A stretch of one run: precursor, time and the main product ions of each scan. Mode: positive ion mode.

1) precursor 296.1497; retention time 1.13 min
-----
85.0281,0.241
107.0504,0.174
108.0555,0.043
136.0619,1.000
-----

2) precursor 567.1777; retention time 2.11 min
-----
142.0205,0.056
192.0363,0.051
210.0444,0.029
242.0510,0.056
259.0772,1.000
260.0789,0.145
277.0875,0.562
278.0854,0.090
281.0722,0.032
287.1090,0.045
295.0993,0.035
303.0689,0.097
309.0818,0.041
312.0725,0.062
321.0781,0.042
337.1071,0.029
344.1286,0.114
395.1279,0.030
462.1721,0.053
479.1961,0.057
523.1823,0.035
567.1738,0.077
-----

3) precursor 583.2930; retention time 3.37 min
-----
525.2861,0.107
583.2927,1.000
-----

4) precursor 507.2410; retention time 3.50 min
-----
105.0340,0.023
140.0646,0.026
287.1163,0.022
331.1505,0.024
331.2103,1.000
332.2106,0.108
385.1241,0.021
405.1689,0.032
443.1371,0.036
507.2397,0.111
-----

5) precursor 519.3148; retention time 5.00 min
-----
165.1656,0.041
447.2947,0.649
448.2975,0.115
519.3155,1.000
-----

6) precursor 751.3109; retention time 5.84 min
-----
216.9216,0.050
437.1948,1.000
438.1986,0.326
439.2016,0.107
-----

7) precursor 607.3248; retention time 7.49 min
-----
605.3146,0.050
607.3238,1.000
-----

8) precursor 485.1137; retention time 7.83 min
-----
263.0479,0.375
264.0466,0.047
319.1100,0.814
320.1180,0.121
375.1741,1.000
376.1750,0.149
431.2315,0.132
432.2404,0.036
485.1120,0.733
-----

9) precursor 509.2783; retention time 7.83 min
-----
128.9544,0.048
453.2220,0.103
509.2793,1.000
-----

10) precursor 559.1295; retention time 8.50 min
-----
559.1295,1.000
559.4141,0.023
-----

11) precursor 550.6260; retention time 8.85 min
-----
298.3494,0.051
550.6274,1.000
-----

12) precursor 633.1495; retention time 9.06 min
-----
184.8888,0.052
633.1476,1.000
-----

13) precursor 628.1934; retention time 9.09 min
-----
73.0457,0.296
223.0628,0.628
225.0442,0.636
266.9972,0.305
281.0508,0.736
285.0074,0.243
299.0630,0.431
355.0704,1.000
356.0752,0.587
357.0693,0.542
359.0235,0.315
-----

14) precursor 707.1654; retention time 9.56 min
-----
223.0647,0.014
357.0716,0.018
707.1661,1.000
-----

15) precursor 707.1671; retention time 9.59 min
-----
80.9481,0.006
207.0339,0.008
281.0495,0.008
286.0115,0.007
299.0628,0.007
355.0664,0.009
356.0721,0.009
357.0656,0.016
358.0658,0.007
360.0297,0.007
362.0339,0.006
372.1007,0.008
373.0999,0.011
446.7075,0.009
707.1665,1.000
-----

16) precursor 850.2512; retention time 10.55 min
-----
149.0473,0.080
223.0644,0.236
225.0507,0.064
267.0004,0.120
281.0511,0.189
285.0132,0.138
286.0116,0.089
297.0858,0.090
299.0646,0.295
300.0661,0.084
341.0164,0.209
355.0702,1.000
356.0716,0.412
357.0691,0.307
359.0305,0.307
360.0361,0.069
371.1029,0.335
372.0995,0.205
429.0903,0.266
430.0886,0.106
445.1215,0.149
446.1234,0.062
-----

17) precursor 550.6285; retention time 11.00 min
-----
421.8051,0.054
550.6287,1.000
-----

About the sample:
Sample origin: Homo sapiens
MS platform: maXis
Run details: method: C18 RP-UHPLC, positive, Bruker maXis Impact; treatment: before probiotic supplement; material: urine; clinical group: pregnant
Dataset: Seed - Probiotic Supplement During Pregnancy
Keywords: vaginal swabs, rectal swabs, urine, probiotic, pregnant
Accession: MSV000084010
